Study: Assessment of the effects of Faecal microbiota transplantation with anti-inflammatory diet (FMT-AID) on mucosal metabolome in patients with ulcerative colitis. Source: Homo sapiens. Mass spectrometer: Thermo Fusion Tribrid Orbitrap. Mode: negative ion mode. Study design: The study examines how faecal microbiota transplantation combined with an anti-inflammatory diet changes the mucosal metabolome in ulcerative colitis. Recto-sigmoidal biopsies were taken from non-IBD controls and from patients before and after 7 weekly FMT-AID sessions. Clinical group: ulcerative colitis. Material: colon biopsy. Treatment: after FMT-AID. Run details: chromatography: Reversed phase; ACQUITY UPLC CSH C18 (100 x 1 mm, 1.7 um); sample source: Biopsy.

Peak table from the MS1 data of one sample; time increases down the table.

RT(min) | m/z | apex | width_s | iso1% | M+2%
8.37 | 238.0724 | 2.2e4 | 31 | - | -
8.37 | 241.0122 | 1.8e4 | 199 | - | -
8.37 | 446.9069 | 1.7e4 | 182 | - | -
8.37 | 330.8999 | 1.6e4 | 192 | - | -
8.40 | 189.1133 | 1.3e5 | 12 | - | -
8.40 | 231.1240 | 1.0e5 | 10 | - | -
8.40 | 313.1300 | 1.4e4 | 7 | - | -
8.40 | 258.9604 | 1.4e4 | 38 | - | -
8.40 | 407.0076 | 1.1e4 | 33 | - | -
8.43 | 193.0507 | 1.4e5 | 9 | 10 | -
8.43 | 259.0285 | 8.4e4 | 94 | 11 | 18
8.43 | 142.9962 | 1.2e4 | 54 | - | -
8.45 | 400.1920 | 3.3e4 | 7 | - | -
8.45 | 476.2083 | 2.1e4 | 7 | - | -
8.45 | 153.0921 | 1.7e4 | 12 | - | -
8.45 | 279.0425 | 1.7e4 | 17 | - | -
8.48 | 211.0548 | 1.3e5 | 17 | 9 | -
8.48 | 277.0674 | 1.1e5 | 5 | - | -
8.48 | 431.2295 | 9.3e4 | 10 | 21 | -
8.48 | 125.0971 | 8.2e4 | 7 | - | -
8.48 | 287.0232 | 3.8e4 | 5 | - | -
8.48 | 237.1135 | 3.6e4 | 7 | - | -
8.48 | 184.0438 | 2.0e4 | 21 | - | -
8.48 | 429.2502 | 2.0e4 | 10 | - | -
8.48 | 448.2198 | 2.0e4 | 12 | - | -
8.48 | 432.1818 | 1.7e4 | 10 | - | -
8.48 | 167.1077 | 1.6e4 | 17 | - | -
8.48 | 296.0326 | 1.6e4 | 17 | - | -
8.51 | 243.1241 | 1.4e5 | 9 | - | -
8.51 | 237.0771 | 5.9e4 | 7 | - | -
8.51 | 183.0047 | 3.0e4 | 23 | - | -
8.51 | 337.1234 | 2.0e4 | 9 | - | -
8.51 | 517.1758 | 1.8e4 | 10 | - | -
8.51 | 217.1447 | 1.1e4 | 10 | - | -
8.54 | 213.0746 | 8.0e4 | 9 | - | -
8.54 | 183.1027 | 3.3e4 | 12 | - | -
8.54 | 230.0648 | 2.7e4 | 7 | - | -
8.54 | 203.1290 | 2.7e4 | 16 | - | -
8.54 | 228.0097 | 2.4e4 | 7 | - | -
8.54 | 255.1144 | 1.8e4 | 7 | - | -
8.54 | 179.0561 | 1.8e4 | 178 | - | -
8.54 | 237.9245 | 1.1e4 | 24 | - | -
8.57 | 211.0977 | 5.6e4 | 9 | - | -
8.57 | 245.1397 | 4.2e4 | 9 | - | -
8.57 | 381.1076 | 3.9e4 | 7 | - | -
8.57 | 375.1667 | 3.3e4 | 10 | - | -
8.57 | 317.1512 | 3.0e4 | 14 | - | -
8.57 | 291.1468 | 2.0e4 | 16 | - | -
8.57 | 212.0024 | 1.9e4 | 68 | - | -
8.57 | 259.1190 | 1.7e4 | 47 | - | -
8.57 | 138.0560 | 1.5e4 | 139 | - | -
8.60 | 255.0880 | 2.2e4 | 7 | - | -
8.60 | 295.1192 | 1.9e4 | 14 | - | -
8.60 | 285.1711 | 1.8e4 | 16 | - | -
8.60 | 271.1193 | 1.2e4 | 59 | - | -
8.60 | 240.9290 | 1.2e4 | 183 | - | -
8.63 | 140.9861 | 8.5e4 | 206 | - | -
8.63 | 182.0459 | 4.6e4 | 10 | - | -
8.63 | 243.0432 | 4.1e4 | 9 | - | -
8.63 | 275.1505 | 3.9e4 | 12 | - | -
8.63 | 469.2103 | 2.6e4 | 7 | - | -
8.63 | 162.0560 | 2.4e4 | 7 | - | -
8.63 | 362.9416 | 1.5e4 | 187 | - | -
8.63 | 514.8943 | 1.3e4 | 157 | - | -
8.66 | 248.9609 | 1.7e5 | 197 | - | -
8.66 | 316.9485 | 9.8e4 | 194 | - | -
8.66 | 146.9233 | 5.2e4 | 16 | - | -
8.66 | 177.0557 | 4.9e4 | 7 | - | -
8.66 | 231.1604 | 3.5e4 | 14 | - | -
8.66 | 306.9197 | 3.2e4 | 154 | - | -
8.66 | 286.0949 | 3.2e4 | 9 | - | -
8.66 | 333.9388 | 1.8e4 | 180 | - | -
8.66 | 207.0300 | 1.8e4 | 45 | - | -
8.66 | 345.0807 | 1.4e4 | 9 | - | -
8.66 | 267.1243 | 1.4e4 | 50 | - | -
8.66 | 159.9469 | 1.2e4 | 81 | - | -
8.69 | 355.1041 | 1.2e5 | 19 | 17 | -
8.69 | 463.2558 | 8.8e4 | 10 | 27 | -
8.69 | 199.0976 | 8.8e4 | 12 | - | -
8.69 | 222.0022 | 6.6e4 | 23 | - | -
8.69 | 360.2398 | 6.1e4 | 10 | - | -
8.69 | 384.9361 | 4.8e4 | 107 | - | -
8.69 | 452.9237 | 2.9e4 | 73 | - | -
8.69 | 273.1348 | 2.2e4 | 28 | - | -
8.69 | 93.0345 | 1.8e4 | 33 | - | -
8.69 | 452.1506 | 1.5e4 | 14 | - | -
8.69 | 423.0918 | 1.2e4 | 10 | - | -
8.69 | 478.2948 | 1.0e4 | 42 | - | -
8.72 | 165.0557 | 4.9e4 | 9 | - | -
8.72 | 319.1668 | 4.2e4 | 12 | - | -
8.72 | 205.0119 | 2.2e4 | 33 | - | -
8.72 | 520.9112 | 1.7e4 | 90 | - | -
8.72 | 281.1037 | 1.4e4 | 12 | - | -
8.72 | 153.0556 | 1.0e4 | 28 | - | -
8.74 | 328.9043 | 4.0e4 | 196 | - | -
8.74 | 238.9320 | 3.6e4 | 187 | - | -
8.74 | 115.9235 | 2.7e4 | 7 | - | -
8.74 | 102.9335 | 2.5e4 | 224 | - | -
8.74 | 671.3099 | 2.4e4 | 7 | - | -
8.74 | 169.0143 | 2.3e4 | 159 | - | -
8.74 | 155.0713 | 2.2e4 | 24 | - | -
8.74 | 421.2008 | 1.6e4 | 31 | - | -
8.74 | 231.9924 | 1.3e4 | 69 | - | -
8.77 | 152.0353 | 7.9e4 | 12 | - | -
8.77 | 227.1290 | 6.5e4 | 9 | - | -
8.77 | 185.0820 | 4.8e4 | 61 | - | -
8.77 | 223.0285 | 3.0e4 | 10 | - | -
8.77 | 255.1242 | 2.8e4 | 35 | - | -
8.77 | 239.0927 | 2.1e4 | 10 | - | -
8.77 | 329.1148 | 1.7e4 | 9 | - | -
8.77 | 407.2084 | 1.7e4 | 9 | - | -
8.77 | 345.1558 | 1.5e4 | 10 | - | -
8.77 | 153.0193 | 1.4e4 | 149 | - | -
8.77 | 91.0052 | 1.4e4 | 24 | - | -
8.77 | 134.0610 | 1.4e4 | 9 | - | -
8.77 | 438.9796 | 1.3e4 | 52 | - | -
8.77 | 183.0299 | 1.2e4 | 100 | - | -
8.77 | 217.1447 | 1.2e4 | 19 | - | -
8.80 | 454.2221 | 2.3e5 | 7 | - | -
8.80 | 258.1715 | 1.0e5 | 5 | - | -
8.80 | 178.0510 | 3.0e4 | 14 | - | -
8.80 | 181.0870 | 1.3e4 | 45 | - | -
8.83 | 313.1199 | 9.1e4 | 9 | 14 | -
8.83 | 146.9233 | 6.7e4 | 12 | - | -
8.83 | 116.9306 | 2.9e4 | 59 | - | -
8.83 | 281.1398 | 1.1e4 | 28 | - | -
8.83 | 285.1348 | 1.1e4 | 47 | - | -
8.86 | 397.1609 | 8.2e4 | 7 | - | -
8.86 | 253.1448 | 4.5e4 | 9 | - | -
8.86 | 185.9113 | 2.3e4 | 92 | - | -
8.86 | 289.1562 | 1.7e4 | 9 | - | -
8.86 | 420.2513 | 1.2e4 | 68 | - | -
8.86 | 327.1632 | 1.1e4 | 17 | - | -
8.86 | 267.1606 | 1.0e4 | 7 | - | -
8.89 | 223.0953 | 8.8e4 | 7 | - | -
8.89 | 387.2396 | 7.8e4 | 9 | 25 | -
8.89 | 215.9219 | 7.5e4 | 68 | - | -
8.89 | 307.0287 | 1.4e4 | 54 | - | -
8.89 | 442.8947 | 1.3e4 | 59 | - | -
8.89 | 401.9262 | 1.2e4 | 54 | - | -
8.92 | 213.1134 | 1.1e5 | 14 | - | -
8.92 | 293.1611 | 9.5e4 | 7 | - | -
8.92 | 265.1086 | 5.0e4 | 9 | - | -
8.92 | 260.9167 | 4.0e4 | 201 | - | -
8.92 | 257.1663 | 3.7e4 | 10 | - | -
8.92 | 244.0021 | 2.9e4 | 7 | - | -
8.92 | 396.8918 | 2.6e4 | 71 | - | -
8.92 | 191.9188 | 2.5e4 | 139 | - | -
8.92 | 409.2244 | 2.2e4 | 21 | - | -
8.92 | 379.1884 | 1.9e4 | 7 | - | -
8.92 | 245.1762 | 1.6e4 | 31 | - | -
8.92 | 243.0626 | 1.4e4 | 45 | - | -
8.95 | 185.1183 | 5.9e4 | 10 | - | -
8.95 | 249.1135 | 3.8e4 | 12 | - | -
8.95 | 389.2553 | 2.8e4 | 9 | - | -
8.95 | 708.1906 | 2.6e4 | 14 | - | -
8.95 | 197.0204 | 2.3e4 | 14 | - | -
8.95 | 114.9899 | 2.0e4 | 61 | - | -
8.95 | 383.2083 | 1.7e4 | 50 | - | -
8.95 | 134.9218 | 1.6e4 | 127 | - | -
8.95 | 243.1605 | 1.6e4 | 44 | - | -
8.95 | 188.9028 | 1.4e4 | 63 | - | -
8.95 | 124.8946 | 1.4e4 | 190 | - | -
8.95 | 334.9071 | 1.2e4 | 24 | - | -
8.95 | 247.0979 | 1.1e4 | 7 | - | -
8.98 | 411.2396 | 5.3e4 | 17 | - | -
8.98 | 413.2189 | 5.3e4 | 14 | 22 | -
8.98 | 197.8080 | 3.6e4 | 16 | - | -
8.98 | 343.2132 | 2.8e4 | 31 | - | -
8.98 | 403.1982 | 2.4e4 | 7 | - | -
8.98 | 195.8110 | 2.3e4 | 49 | - | -
8.98 | 257.0493 | 2.0e4 | 64 | - | -
8.98 | 345.2290 | 2.0e4 | 42 | - | -
8.98 | 430.2090 | 1.8e4 | 10 | - | -
8.98 | 524.2803 | 1.6e4 | 23 | - | -
8.98 | 339.1820 | 1.5e4 | 16 | - | -
8.98 | 196.0616 | 1.3e4 | 12 | - | -
8.98 | 512.2048 | 1.3e4 | 12 | - | -
8.98 | 199.8050 | 1.2e4 | 26 | - | -
8.98 | 270.8625 | 1.2e4 | 33 | - | -
9.01 | 493.1546 | 2.3e5 | 5 | - | -
9.01 | 223.0978 | 1.7e5 | 7 | 12 | -
9.01 | 329.1910 | 1.6e5 | 7 | - | -
9.01 | 424.1985 | 1.3e5 | 5 | - | -
9.01 | 397.1793 | 7.1e4 | 5 | - | -
9.01 | 259.1820 | 5.3e4 | 9 | - | -
9.01 | 309.1707 | 4.3e4 | 7 | - | -
9.01 | 115.9230 | 3.6e4 | 28 | - | -
9.01 | 257.1399 | 2.7e4 | 100 | - | -
9.01 | 472.2382 | 2.6e4 | 16 | - | -
9.01 | 374.9073 | 1.6e4 | 161 | - | -
9.01 | 112.9879 | 1.6e4 | 17 | - | -
9.01 | 411.2030 | 1.5e4 | 7 | - | -
9.01 | 398.8874 | 1.2e4 | 38 | - | -
9.01 | 308.9167 | 1.0e4 | 66 | - | -
9.03 | 470.2225 | 3.1e4 | 7 | - | -
9.03 | 302.1977 | 3.0e4 | 14 | - | -
9.03 | 381.2040 | 2.4e4 | 7 | - | -
9.03 | 638.2769 | 2.2e4 | 9 | - | -
9.03 | 257.0590 | 2.0e4 | 7 | - | -
9.03 | 197.1184 | 1.9e4 | 26 | - | -
9.03 | 464.8794 | 1.1e4 | 45 | - | -
9.06 | 240.0516 | 1.5e5 | 12 | 12 | -
9.06 | 209.1184 | 4.9e4 | 9 | - | -
9.06 | 287.1505 | 4.3e4 | 9 | - | -
9.06 | 203.0022 | 3.6e4 | 49 | - | -
9.06 | 287.0697 | 2.7e4 | 7 | - | -
9.06 | 541.2668 | 2.2e4 | 10 | - | -
9.06 | 656.2875 | 2.2e4 | 16 | - | -
9.06 | 179.1077 | 1.9e4 | 9 | - | -
9.06 | 341.1149 | 1.5e4 | 9 | - | -
9.06 | 193.0507 | 1.2e4 | 7 | - | -
9.06 | 182.9001 | 1.0e4 | 56 | - | -
9.09 | 272.1872 | 1.8e5 | 7 | - | -
9.09 | 253.1085 | 1.6e5 | 7 | - | -
9.09 | 154.9905 | 1.4e5 | 7 | - | -
9.09 | 395.1831 | 1.2e5 | 7 | - | -
9.09 | 209.0821 | 5.4e4 | 7 | - | -
9.09 | 156.9876 | 4.8e4 | 7 | - | -
9.09 | 413.2553 | 4.1e4 | 21 | - | -
9.09 | 166.0509 | 3.2e4 | 12 | - | -
9.09 | 225.1135 | 2.4e4 | 17 | - | -
9.09 | 301.1661 | 1.4e4 | 17 | - | -
9.09 | 151.0260 | 1.3e4 | 14 | - | -
9.09 | 256.0289 | 1.2e4 | 75 | - | -
9.09 | 162.0196 | 1.2e4 | 85 | - | -
9.12 | 251.1292 | 8.1e4 | 9 | - | -
9.12 | 469.2466 | 6.0e4 | 7 | - | -
9.12 | 283.1556 | 4.0e4 | 14 | - | -
9.12 | 445.2452 | 2.3e4 | 16 | - | -
9.12 | 299.0315 | 2.1e4 | 16 | - | -
9.12 | 243.0335 | 1.9e4 | 117 | - | -
9.12 | 513.2752 | 1.4e4 | 21 | - | -
9.12 | 359.0351 | 1.4e4 | 63 | - | -
9.15 | 215.0516 | 7.8e4 | 9 | - | -
9.15 | 417.2140 | 5.5e4 | 9 | - | -
9.15 | 223.1342 | 5.0e4 | 7 | - | -
9.15 | 676.1647 | 2.9e4 | 7 | - | -
9.15 | 505.1187 | 2.6e4 | 24 | - | -
9.15 | 539.2513 | 1.8e4 | 10 | - | -
9.15 | 164.0717 | 1.8e4 | 82 | - | -
9.15 | 365.1977 | 1.7e4 | 31 | - | -
9.15 | 327.1360 | 1.7e4 | 9 | - | -
9.15 | 195.0664 | 1.6e4 | 24 | - | -
9.15 | 88.0403 | 1.2e4 | 38 | - | -
9.15 | 173.9948 | 1.1e4 | 47 | - | -
9.18 | 401.0887 | 8.1e4 | 7 | - | -
9.18 | 640.2928 | 3.5e4 | 12 | - | -
9.18 | 208.9216 | 3.2e4 | 91 | - | -
9.18 | 313.2027 | 2.9e4 | 12 | - | -
9.18 | 235.0980 | 2.7e4 | 12 | - | -
9.18 | 255.0731 | 2.6e4 | 7 | - | -
9.18 | 464.3157 | 2.5e4 | 38 | - | -
9.18 | 188.9864 | 2.2e4 | 66 | - | -
9.18 | 309.1751 | 2.2e4 | 21 | - | -
9.18 | 225.0327 | 1.9e4 | 14 | - | -
9.18 | 315.1358 | 1.3e4 | 14 | - | -
9.21 | 173.1184 | 1.5e5 | 7 | - | -
9.21 | 316.2136 | 6.0e4 | 11 | - | -
9.21 | 267.0881 | 3.4e4 | 12 | - | -
9.21 | 294.0493 | 2.5e4 | 7 | - | -
9.21 | 462.3002 | 2.4e4 | 37 | - | -
9.21 | 588.3320 | 1.3e4 | 16 | - | -
9.21 | 91.0052 | 1.0e4 | 9 | - | -
9.24 | 392.0820 | 1.8e5 | 7 | - | -
9.24 | 289.0700 | 9.6e4 | 11 | - | -
9.24 | 237.1138 | 7.3e4 | 7 | - | -
9.24 | 199.1342 | 6.8e4 | 9 | - | -
9.24 | 225.1499 | 6.6e4 | 7 | - | -
9.24 | 211.1342 | 5.0e4 | 12 | - | -
9.24 | 325.1670 | 4.0e4 | 30 | - | -
9.24 | 315.2182 | 1.8e4 | 7 | - | -
9.24 | 295.1557 | 1.2e4 | 19 | - | -
9.27 | 289.1063 | 1.2e5 | 5 | - | -
9.27 | 221.1185 | 1.2e5 | 9 | - | -
9.27 | 278.1534 | 1.1e5 | 7 | - | -
9.27 | 169.0871 | 9.3e4 | 18 | - | -
9.27 | 241.1450 | 9.0e4 | 12 | - | -
9.27 | 415.2711 | 7.7e4 | 9 | - | -
9.27 | 201.1498 | 3.6e4 | 10 | - | -
9.27 | 259.1555 | 2.9e4 | 9 | - | -
9.27 | 297.1710 | 2.8e4 | 12 | - | -
9.27 | 309.1021 | 2.1e4 | 60 | - | -
9.27 | 217.1448 | 1.5e4 | 10 | - | -
9.27 | 221.9868 | 1.5e4 | 77 | - | -
9.27 | 815.5556 | 1.4e4 | 19 | - | -
9.27 | 75.0086 | 1.1e4 | 16 | - | -
9.30 | 187.1341 | 2.4e5 | 7 | 7 | -
9.30 | 399.2034 | 1.8e5 | 7 | 22 | -
9.30 | 449.1285 | 1.8e5 | 9 | - | -
9.30 | 437.2168 | 1.6e5 | 7 | 19 | -
9.30 | 227.1292 | 1.4e5 | 10 | - | -
9.30 | 431.2296 | 1.1e5 | 9 | - | -
9.30 | 417.1905 | 1.0e5 | 9 | - | -
9.30 | 385.1797 | 9.0e4 | 9 | - | -
9.30 | 405.2059 | 7.8e4 | 9 | 24 | -
9.30 | 331.1922 | 7.3e4 | 9 | - | -
9.30 | 371.2447 | 6.0e4 | 16 | 22 | -
9.30 | 415.2346 | 4.9e4 | 7 | - | -
9.30 | 115.9224 | 4.3e4 | 18 | - | -
9.30 | 435.2011 | 3.5e4 | 5 | - | -
9.30 | 153.8686 | 2.9e4 | 21 | - | -
9.30 | 387.1768 | 2.4e4 | 7 | - | -
9.30 | 403.1901 | 2.3e4 | 28 | - | -
9.30 | 307.0226 | 2.3e4 | 18 | - | -
9.30 | 527.2514 | 1.9e4 | 12 | - | -
9.33 | 412.1988 | 1.7e5 | 9 | - | -
9.33 | 821.4008 | 1.6e5 | 5 | - | -
9.33 | 294.1848 | 1.2e5 | 7 | - | -
9.33 | 432.2250 | 5.0e4 | 11 | - | -
9.33 | 469.1547 | 3.2e4 | 16 | - | -
9.33 | 451.2327 | 2.7e4 | 11 | - | -
9.33 | 301.1662 | 2.0e4 | 11 | - | -
9.33 | 200.8590 | 1.8e4 | 35 | - | -
9.35 | 286.2030 | 2.2e5 | 7 | - | -
9.35 | 658.1744 | 1.6e5 | 7 | - | -
9.35 | 682.1516 | 1.2e5 | 7 | 39 | -
9.35 | 136.8917 | 1.1e5 | 70 | - | -
9.35 | 650.1409 | 9.1e4 | 7 | - | -
9.35 | 73.3521 | 8.8e4 | 7 | - | -
9.35 | 632.1746 | 8.8e4 | 7 | - | -
9.35 | 209.1549 | 3.9e4 | 7 | - | -
9.35 | 271.1557 | 3.4e4 | 12 | - | -
9.35 | 135.8947 | 3.3e4 | 155 | - | -
9.35 | 132.9002 | 1.9e4 | 42 | - | -
9.35 | 472.2469 | 1.4e4 | 7 | - | -
9.38 | 487.1939 | 1.7e5 | 7 | - | -
9.38 | 409.1775 | 1.4e5 | 7 | - | -
9.38 | 189.1286 | 8.3e4 | 7 | - | -
9.38 | 271.2073 | 8.2e4 | 7 | - | -
9.38 | 449.1498 | 6.5e4 | 5 | - | -
9.38 | 177.0922 | 6.0e4 | 9 | - | -
9.38 | 411.1745 | 3.7e4 | 7 | - | -
9.38 | 179.1079 | 3.5e4 | 7 | - | -
9.38 | 207.0665 | 2.1e4 | 9 | - | -
9.38 | 365.2105 | 2.1e4 | 12 | - | -
9.38 | 155.8656 | 1.9e4 | 31 | - | -
9.38 | 429.1603 | 1.5e4 | 7 | - | -
9.41 | 233.1187 | 1.5e5 | 11 | - | -
9.41 | 335.2236 | 1.4e5 | 7 | 20 | -
9.41 | 453.1597 | 1.4e5 | 7 | - | -
9.41 | 416.2302 | 1.4e5 | 7 | - | -
9.41 | 351.2317 | 1.1e5 | 7 | - | -
9.41 | 327.2186 | 6.8e4 | 14 | - | -
9.41 | 357.0625 | 6.2e4 | 18 | 26 | -
9.41 | 397.2215 | 6.0e4 | 14 | - | -
9.41 | 209.0822 | 5.4e4 | 9 | - | -
9.41 | 173.4694 | 1.7e4 | 14 | - | -
9.44 | 421.2230 | 2.3e5 | 7 | 19 | -
9.44 | 389.2109 | 1.5e5 | 7 | 22 | 26
9.44 | 187.0072 | 1.1e5 | 48 | - | -
9.44 | 393.2291 | 9.7e4 | 19 | 23 | -
9.44 | 195.1029 | 6.4e4 | 7 | - | -
9.44 | 239.0600 | 5.5e4 | 14 | - | -
9.44 | 238.0724 | 3.6e4 | 14 | - | -
9.44 | 489.2101 | 3.3e4 | 7 | - | -
9.47 | 172.9915 | 2.3e5 | 102 | - | -
9.47 | 223.1343 | 7.5e4 | 11 | - | -
9.47 | 374.2590 | 5.5e4 | 7 | - | -
9.47 | 267.1608 | 4.8e4 | 34 | - | -
9.47 | 330.1752 | 3.2e4 | 7 | - | -
9.47 | 307.1556 | 2.8e4 | 9 | - | -
9.47 | 267.1144 | 2.8e4 | 7 | - | -
9.47 | 369.1750 | 1.4e4 | 47 | - | -
9.50 | 227.0484 | 1.8e5 | 7 | - | -
9.50 | 795.5054 | 1.8e5 | 7 | - | -
9.50 | 256.1923 | 1.6e5 | 5 | - | -
9.50 | 504.2034 | 1.5e5 | 9 | 22 | -
9.50 | 700.4387 | 1.4e5 | 9 | 41 | -
9.50 | 686.4231 | 1.3e5 | 9 | 44 | -
9.50 | 464.2775 | 1.1e5 | 9 | - | -
9.50 | 105.0627 | 1.0e5 | 7 | - | -
9.50 | 672.4072 | 9.6e4 | 9 | 41 | -
9.50 | 509.3011 | 7.5e4 | 9 | - | -
9.50 | 173.4678 | 7.2e4 | 23 | - | -
9.50 | 714.4543 | 6.0e4 | 7 | - | -
9.50 | 229.0454 | 6.0e4 | 7 | - | -
9.50 | 472.2231 | 5.9e4 | 7 | - | -
9.50 | 185.1184 | 5.4e4 | 12 | - | -
9.50 | 105.0638 | 5.3e4 | 7 | - | -
9.50 | 488.2388 | 4.5e4 | 11 | - | -
9.50 | 450.2634 | 3.7e4 | 9 | - | -
9.50 | 812.4956 | 3.3e4 | 7 | - | -
9.50 | 640.4018 | 3.3e4 | 9 | - | -
9.50 | 273.1713 | 3.0e4 | 33 | - | -
9.50 | 459.2632 | 2.6e4 | 14 | - | -
9.50 | 148.9188 | 2.4e4 | 238 | - | -
9.50 | 131.9156 | 2.4e4 | 221 | - | -
9.50 | 148.9391 | 2.4e4 | 20 | - | -
9.50 | 197.9102 | 2.4e4 | 7 | - | -
9.50 | 195.9131 | 2.3e4 | 7 | - | -
9.50 | 100.9260 | 1.8e4 | 189 | - | -
9.50 | 396.8919 | 1.4e4 | 7 | - | -
9.53 | 459.2037 | 2.4e5 | 5 | - | -
9.53 | 191.1079 | 1.3e5 | 11 | - | -
9.53 | 215.1655 | 1.0e5 | 9 | - | -
9.53 | 269.1401 | 7.0e4 | 23 | - | -
9.53 | 749.5826 | 4.5e4 | 25 | - | -
9.53 | 130.9470 | 4.1e4 | 16 | - | -
9.53 | 115.9229 | 4.1e4 | 50 | - | -
